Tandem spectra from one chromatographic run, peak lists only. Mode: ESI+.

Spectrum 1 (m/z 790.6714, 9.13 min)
88.1127 (0.07)
102.1290 (0.22)
184.0737 (0.02)
369.3533 (0.02)
370.3568 (0.01)
649.6512 (0.01)
772.6873 (0.01)
773.6069 (0.01)
773.6657 (0.01)
790.6823 (1.00)

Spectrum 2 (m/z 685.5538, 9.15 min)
317.2096 (0.12)
369.3514 (0.35)
370.3506 (0.03)
371.3608 (0.02)
412.3512 (0.02)
440.3816 (0.02)
467.4042 (0.02)
468.4113 (0.03)
524.4804 (0.02)
685.5505 (1.00)

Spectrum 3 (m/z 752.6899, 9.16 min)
88.1134 (0.30)
369.3524 (0.06)
370.3544 (0.02)
371.3609 (0.01)
397.3807 (0.01)
398.3859 (0.02)
647.6573 (0.02)
665.6577 (0.01)
711.3797 (0.01)
752.6877 (1.00)

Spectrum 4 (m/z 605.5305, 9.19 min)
149.1325 (0.03)
151.1429 (0.02)
175.1497 (0.03)
237.1845 (0.08)
303.2331 (0.04)
367.3333 (0.03)
369.3495 (0.42)
477.3588 (0.03)
587.4393 (0.04)
605.5278 (1.00)

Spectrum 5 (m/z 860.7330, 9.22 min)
277.2177 (0.09)
549.4880 (0.21)
551.4999 (0.10)
561.4496 (0.17)
563.4646 (0.11)
587.4664 (0.30)
589.4821 (0.14)
615.4975 (0.14)
843.7054 (0.91)
860.7277 (1.00)

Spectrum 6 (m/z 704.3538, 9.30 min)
243.2083 (0.03)
301.2150 (0.06)
319.2261 (0.32)
369.3505 (1.00)
370.3538 (0.03)
687.5665 (0.46)

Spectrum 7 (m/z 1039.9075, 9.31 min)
350.3426 (0.02)
351.3423 (0.01)
369.3514 (0.17)
370.3532 (0.01)
671.5741 (0.07)
986.7505 (0.01)
1021.9151 (0.01)
1022.7902 (0.02)
1022.8501 (0.01)
1039.9135 (1.00)

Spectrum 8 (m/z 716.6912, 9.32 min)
59.0632 (0.18)
88.1133 (0.01)
319.2253 (0.03)
369.3523 (0.06)
370.3549 (0.03)
381.3479 (0.04)
383.3162 (0.02)
383.3599 (0.05)
699.5779 (0.08)
716.6897 (1.00)

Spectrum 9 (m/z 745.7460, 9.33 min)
59.0638 (0.07)
88.1134 (0.88)
383.3635 (0.12)
384.3707 (0.14)
687.5636 (0.04)
710.5924 (0.05)
745.7399 (1.00)

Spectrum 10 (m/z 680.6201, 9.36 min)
277.2174 (0.03)
295.2276 (0.09)
365.3199 (0.04)
369.3519 (0.43)
383.3310 (0.17)
607.3930 (0.03)
662.6714 (0.04)
663.4528 (0.09)
663.5689 (0.17)
680.6187 (1.00)

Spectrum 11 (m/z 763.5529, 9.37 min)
184.0726 (0.12)
317.1794 (0.16)
335.1880 (0.23)
395.2119 (0.18)
463.3691 (0.10)
574.4879 (0.14)
602.5293 (0.15)
616.1774 (0.17)
703.5638 (0.10)
763.5544 (1.00)

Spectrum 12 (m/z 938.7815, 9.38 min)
309.2221 (0.06)
575.4984 (0.06)
577.5192 (1.00)
601.5176 (0.04)
603.5342 (0.06)
621.4883 (0.09)
647.5008 (0.10)
903.7421 (0.84)
921.7486 (0.21)
938.7739 (0.99)

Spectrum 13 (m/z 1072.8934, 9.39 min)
279.2336 (0.06)
367.3359 (0.45)
369.3510 (1.00)
370.3543 (0.08)
391.2842 (0.13)
647.5737 (0.59)
664.5760 (0.08)
665.5722 (0.09)
682.6089 (0.17)
1072.8884 (0.42)

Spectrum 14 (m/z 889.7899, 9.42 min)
277.2161 (0.07)
577.5180 (0.14)
578.5204 (0.28)
589.4803 (0.13)
590.4844 (0.25)
592.4999 (0.09)
615.4946 (0.15)
616.4996 (0.34)
854.7259 (0.11)
872.7391 (1.00)

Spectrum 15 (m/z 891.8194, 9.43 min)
574.4891 (0.08)
577.5182 (0.12)
578.5201 (0.24)
591.4885 (0.10)
592.4960 (0.12)
600.5048 (0.12)
617.5082 (0.11)
618.5098 (0.12)
856.7439 (1.00)
874.7465 (0.46)

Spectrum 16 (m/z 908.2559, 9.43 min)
355.0692 (0.06)
356.0733 (0.03)
357.0680 (0.03)
429.0917 (0.07)
430.0904 (0.05)
431.0927 (0.05)
597.5009 (0.07)
625.5223 (0.03)
889.8086 (0.03)
908.2585 (1.00)

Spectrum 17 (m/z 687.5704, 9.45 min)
147.1171 (0.03)
161.1322 (0.04)
301.2167 (0.05)
319.2262 (0.26)
369.3514 (1.00)
687.5630 (0.78)

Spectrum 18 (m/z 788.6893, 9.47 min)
102.1290 (0.20)
184.0727 (0.04)
489.3958 (0.04)
491.4106 (0.06)
515.4037 (0.02)
575.4962 (0.01)
599.4955 (0.01)
601.5190 (0.04)
771.6474 (0.02)
788.6841 (1.00)

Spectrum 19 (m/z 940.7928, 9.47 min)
577.5154 (0.13)
579.5251 (0.04)
601.5139 (0.04)
603.5330 (0.45)
605.5456 (0.05)
623.4997 (0.14)
649.5170 (0.05)
905.7549 (1.00)
923.7596 (0.10)
940.7909 (0.74)

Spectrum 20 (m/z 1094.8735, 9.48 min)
319.2267 (0.40)
369.3499 (0.69)
391.2830 (0.04)
415.2129 (0.17)
432.2355 (0.12)
687.5671 (1.00)
704.5844 (0.09)
704.6093 (0.08)
905.7484 (0.06)
1059.8984 (0.04)

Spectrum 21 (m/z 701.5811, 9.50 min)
301.2140 (0.02)
304.2368 (0.02)
319.2240 (0.04)
333.2078 (0.03)
369.3499 (0.04)
383.3725 (0.05)
397.3822 (0.06)
398.3859 (0.12)
399.3907 (0.08)
701.5845 (1.00)

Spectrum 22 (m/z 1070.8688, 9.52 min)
277.2159 (0.08)
295.2264 (0.42)
369.3513 (0.62)
663.5682 (1.00)
680.5948 (0.13)
1070.8649 (0.24)

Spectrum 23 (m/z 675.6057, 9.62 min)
279.2321 (0.04)
359.2897 (0.02)
360.3568 (0.04)
395.3679 (0.02)
397.3840 (0.13)
615.1722 (0.02)
616.1759 (0.01)
640.6302 (0.29)
658.6250 (0.02)
675.6014 (1.00)

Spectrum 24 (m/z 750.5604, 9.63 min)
88.1135 (1.00)
369.3478 (0.06)
451.4123 (0.03)
605.5457 (0.04)
715.6513 (0.09)
715.7438 (0.03)
748.2755 (0.05)
750.5535 (0.51)

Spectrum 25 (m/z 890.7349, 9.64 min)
575.5035 (0.35)
577.5178 (0.65)
579.5347 (0.11)
589.4834 (0.13)
591.4974 (0.85)
593.5141 (0.22)
599.5018 (0.07)
617.5137 (1.00)
855.7471 (0.18)
873.7515 (0.81)

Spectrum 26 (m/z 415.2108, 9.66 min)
88.1156 (0.07)
89.1154 (0.02)
119.0869 (0.46)
398.3015 (0.09)
398.3804 (0.05)
415.2088 (1.00)

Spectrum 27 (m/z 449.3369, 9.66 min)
59.0623 (0.68)
102.1274 (0.03)
386.3539 (0.13)
449.3386 (1.00)

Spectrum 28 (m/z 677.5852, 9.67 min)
147.1161 (0.04)
257.2262 (0.04)
277.2132 (0.09)
295.2260 (0.31)
383.3661 (1.00)
603.6423 (0.04)
617.1791 (0.40)
642.6241 (0.06)
659.5403 (0.04)
677.5936 (0.56)

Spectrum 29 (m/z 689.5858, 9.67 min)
303.2303 (0.03)
319.2226 (0.04)
320.2267 (0.02)
321.2427 (0.16)
367.3358 (0.04)
368.3427 (0.05)
369.3518 (0.34)
370.3586 (0.05)
371.3621 (0.03)
689.5819 (1.00)

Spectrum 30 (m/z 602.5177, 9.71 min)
88.1131 (0.32)
102.1371 (0.02)
212.1432 (0.02)
335.1831 (0.01)
369.3490 (0.02)
567.4345 (0.05)
602.5193 (1.00)

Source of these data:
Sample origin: Rattus norvegicus
Genotype: low capacity runner
Material: plasma
Time: 52 weeks of diet
Method: reversed phase LC-QTOF
Feeding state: Fed
Treatment: caloric restriction 40%
Data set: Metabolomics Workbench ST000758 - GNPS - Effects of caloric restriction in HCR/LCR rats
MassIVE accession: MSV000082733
